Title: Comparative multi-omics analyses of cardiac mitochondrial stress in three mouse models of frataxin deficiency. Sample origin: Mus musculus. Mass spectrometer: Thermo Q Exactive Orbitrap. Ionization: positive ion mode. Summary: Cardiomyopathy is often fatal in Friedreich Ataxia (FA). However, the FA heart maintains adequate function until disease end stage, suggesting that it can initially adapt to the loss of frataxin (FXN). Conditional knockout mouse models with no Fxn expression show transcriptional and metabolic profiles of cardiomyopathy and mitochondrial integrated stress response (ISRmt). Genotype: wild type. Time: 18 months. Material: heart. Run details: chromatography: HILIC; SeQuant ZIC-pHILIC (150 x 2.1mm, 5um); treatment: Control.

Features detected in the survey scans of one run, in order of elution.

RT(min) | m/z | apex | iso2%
15.31 | 293.218 | 6.9e4 | -
15.31 | 289.053 | 4.8e4 | -
15.31 | 340.189 | 3.6e4 | -
15.31 | 399.144 | 3.5e4 | -
15.31 | 229.103 | 3.4e4 | -
15.31 | 303.202 | 3.0e4 | -
15.33 | 129.102 | 2.7e5 | -
15.33 | 84.081 | 2.6e5 | -
15.33 | 413.164 | 3.6e4 | -
15.33 | 250.050 | 3.2e4 | -
15.35 | 148.110 | 1.8e5 | -
15.35 | 327.079 | 7.5e4 | -
15.35 | 291.112 | 4.8e4 | -
15.35 | 570.207 | 4.3e4 | -
15.37 | 128.070 | 3.7e5 | -
15.37 | 446.083 | 1.3e5 | -
15.37 | 102.091 | 1.2e5 | -
15.37 | 147.117 | 1.2e5 | -
15.37 | 99.092 | 1.1e5 | -
15.37 | 610.185 | 7.3e4 | -
15.37 | 270.148 | 4.8e4 | -
15.37 | 117.102 | 4.7e4 | -
15.37 | 130.081 | 3.8e4 | -
15.37 | 112.076 | 3.4e4 | -
15.39 | 148.060 | 2.8e5 | -
15.39 | 170.092 | 4.0e4 | -
15.39 | 132.072 | 3.6e4 | -
15.39 | 343.164 | 3.1e4 | -
15.39 | 363.046 | 2.9e4 | -
15.41 | 74.071 | 1.4e5 | -
15.41 | 486.063 | 1.0e5 | -
15.41 | 307.161 | 5.5e4 | -
15.44 | 124.076 | 3.7e4 | -
15.52 | 466.112 | 1.8e5 | -
15.52 | 488.094 | 4.4e4 | -
15.66 | 127.098 | 3.1e5 | -
15.66 | 318.037 | 4.8e4 | -
15.68 | 341.003 | 3.0e5 | -
15.68 | 175.110 | 2.6e5 | -
15.68 | 74.096 | 2.6e5 | -
15.68 | 358.029 | 1.4e5 | -
15.68 | 175.107 | 8.3e4 | -
15.70 | 175.129 | 9.9e4 | -
15.70 | 70.065 | 7.6e4 | -
15.72 | 198.104 | 4.3e4 | -
15.72 | 157.108 | 4.1e4 | -
15.72 | 177.126 | 3.9e4 | -
15.74 | 175.131 | 6.5e4 | -
15.76 | 386.206 | 3.9e5 | 4
15.76 | 523.997 | 1.8e5 | -
15.76 | 349.230 | 1.0e5 | -
15.76 | 355.085 | 9.4e4 | -
15.76 | 537.096 | 5.9e4 | -
15.76 | 393.041 | 3.5e4 | -
15.76 | 114.102 | 3.2e4 | -
15.76 | 180.074 | 3.1e4 | -
15.76 | 213.074 | 2.9e4 | -
15.79 | 295.077 | 1.2e5 | -
15.79 | 70.065 | 1.0e5 | -
15.79 | 371.212 | 7.0e4 | -
15.79 | 179.090 | 4.9e4 | -
15.79 | 111.092 | 4.7e4 | -
15.79 | 319.119 | 3.6e4 | -
15.81 | 219.082 | 2.2e5 | -
15.81 | 188.175 | 3.6e4 | -
15.83 | 175.104 | 5.4e4 | -
15.83 | 391.052 | 2.9e4 | -
15.85 | 317.059 | 8.7e4 | -
15.87 | 129.113 | 1.2e5 | -
15.87 | 131.101 | 5.2e4 | -
15.89 | 145.108 | 1.5e5 | -
15.92 | 173.103 | 2.0e5 | -
15.92 | 146.092 | 6.0e4 | -
15.94 | 174.087 | 3.5e4 | -
15.98 | 598.067 | 1.6e5 | -
15.98 | 603.023 | 7.1e4 | -
15.98 | 405.009 | 6.8e4 | -
15.98 | 128.082 | 5.6e4 | -
15.98 | 109.076 | 4.1e4 | -
15.98 | 422.035 | 3.8e4 | -
15.98 | 545.980 | 2.9e4 | -
16.00 | 168.123 | 4.9e4 | -
16.03 | 155.081 | 5.2e4 | -
16.09 | 189.134 | 3.0e5 | -
16.09 | 74.060 | 2.1e5 | -
16.09 | 88.112 | 3.2e4 | -
16.21 | 134.071 | 4.7e4 | -
16.32 | 169.097 | 3.0e4 | -
16.43 | 88.050 | 3.1e4 | -
16.43 | 331.944 | 3.0e4 | -
16.48 | 260.171 | 3.6e4 | -
16.50 | 432.887 | 3.6e4 | -
16.52 | 346.982 | 4.4e4 | -
16.57 | 162.112 | 4.8e5 | -
16.57 | 147.076 | 4.2e5 | -
16.57 | 148.060 | 3.4e5 | -
16.57 | 204.123 | 2.7e5 | -
16.57 | 133.074 | 8.0e4 | -
16.57 | 229.154 | 7.6e4 | -
16.57 | 160.133 | 7.5e4 | -
16.57 | 137.071 | 6.2e4 | -
16.61 | 293.988 | 5.5e4 | -
16.68 | 116.082 | 5.9e4 | -
16.75 | 275.978 | 8.3e4 | -
16.83 | 261.121 | 5.6e4 | -
16.88 | 454.869 | 6.5e4 | -
16.90 | 183.974 | 7.5e4 | -
16.90 | 220.925 | 3.9e4 | -
16.99 | 262.907 | 5.1e4 | -
17.08 | 142.948 | 2.3e5 | -
17.08 | 126.022 | 1.2e5 | -
17.08 | 316.080 | 3.0e4 | -
17.08 | 169.986 | 3.0e4 | -
17.10 | 204.922 | 4.2e4 | -
17.19 | 168.946 | 1.0e5 | -
17.19 | 146.165 | 3.9e4 | -
17.26 | 164.930 | 2.5e5 | -
17.28 | 146.019 | 3.3e4 | -
17.31 | 124.039 | 8.1e4 | -
17.35 | 105.042 | 2.5e5 | -
17.51 | 298.944 | 1.2e5 | -
17.51 | 153.066 | 3.7e4 | -
17.53 | 100.076 | 1.9e5 | -
17.53 | 104.992 | 1.2e5 | -
17.53 | 96.044 | 7.5e4 | -
17.53 | 100.112 | 6.9e4 | -
17.58 | 234.077 | 3.6e5 | -
17.58 | 393.297 | 8.0e4 | -
17.58 | 405.199 | 4.6e4 | -
17.58 | 216.011 | 3.0e4 | -
17.62 | 186.912 | 4.2e4 | -
17.64 | 144.592 | 6.1e4 | -
17.64 | 187.037 | 4.0e4 | -
17.69 | 144.927 | 5.0e4 | -
17.71 | 264.011 | 5.7e4 | -
17.73 | 351.937 | 7.9e4 | -
17.73 | 476.852 | 3.8e4 | -
17.76 | 162.034 | 1.2e5 | -
17.76 | 186.995 | 4.6e4 | -
17.76 | 153.066 | 3.5e4 | -
17.76 | 143.039 | 3.3e4 | -
17.78 | 88.076 | 1.2e5 | -
17.78 | 240.011 | 6.0e4 | -
17.78 | 228.064 | 4.6e4 | -
17.80 | 203.060 | 1.9e5 | -
17.80 | 536.861 | 2.9e4 | -
17.85 | 452.880 | 6.4e4 | -
17.87 | 418.892 | 4.8e4 | -
17.89 | 338.936 | 4.1e4 | -
17.91 | 315.970 | 3.9e4 | -
17.91 | 307.018 | 3.8e4 | -
17.91 | 211.096 | 3.4e4 | -
17.91 | 210.956 | 3.0e4 | -
17.94 | 227.060 | 4.9e5 | -
17.94 | 204.045 | 1.2e5 | -
17.94 | 222.001 | 7.7e4 | -
17.94 | 339.970 | 6.7e4 | -
17.94 | 245.071 | 4.6e4 | -
17.94 | 185.050 | 4.4e4 | -
17.96 | 374.903 | 1.2e5 | -
17.96 | 198.001 | 6.9e4 | -
17.96 | 296.926 | 5.0e4 | -
17.96 | 375.937 | 4.7e4 | -
17.96 | 234.917 | 4.7e4 | -
17.96 | 316.954 | 3.1e4 | -
17.98 | 153.066 | 3.6e4 | -
18.00 | 167.048 | 1.0e5 | -
18.00 | 247.004 | 7.9e4 | -
18.00 | 206.027 | 7.5e4 | -
18.00 | 329.006 | 3.8e4 | -
18.03 | 206.077 | 3.9e5 | 14
18.03 | 225.072 | 1.5e5 | -
18.03 | 183.061 | 1.2e5 | -
18.03 | 222.055 | 1.0e5 | -
18.03 | 241.049 | 4.6e4 | -
18.05 | 85.076 | 6.6e4 | -
18.05 | 196.119 | 5.4e4 | -
18.05 | 145.097 | 5.3e4 | -
18.05 | 119.081 | 4.1e4 | -
18.05 | 87.092 | 3.0e4 | -
18.07 | 99.079 | 1.5e5 | -
18.07 | 100.063 | 1.1e5 | -
18.07 | 153.077 | 8.4e4 | -
18.07 | 179.093 | 7.4e4 | -
18.07 | 137.082 | 5.5e4 | -
18.07 | 178.109 | 3.8e4 | -
18.12 | 126.022 | 1.9e5 | -
18.17 | 247.093 | 5.2e5 | -
18.17 | 156.005 | 1.2e5 | -
18.17 | 246.110 | 5.5e4 | -
18.17 | 200.953 | 3.5e4 | -
18.19 | 171.149 | 4.8e5 | -
18.19 | 177.987 | 3.6e4 | -
18.19 | 201.016 | 3.2e4 | -
18.23 | 178.971 | 4.2e4 | -
18.26 | 156.990 | 1.3e5 | -
18.26 | 171.005 | 3.0e4 | -
18.28 | 147.076 | 3.7e5 | -
18.28 | 175.119 | 1.6e5 | -
18.28 | 174.016 | 3.2e4 | -
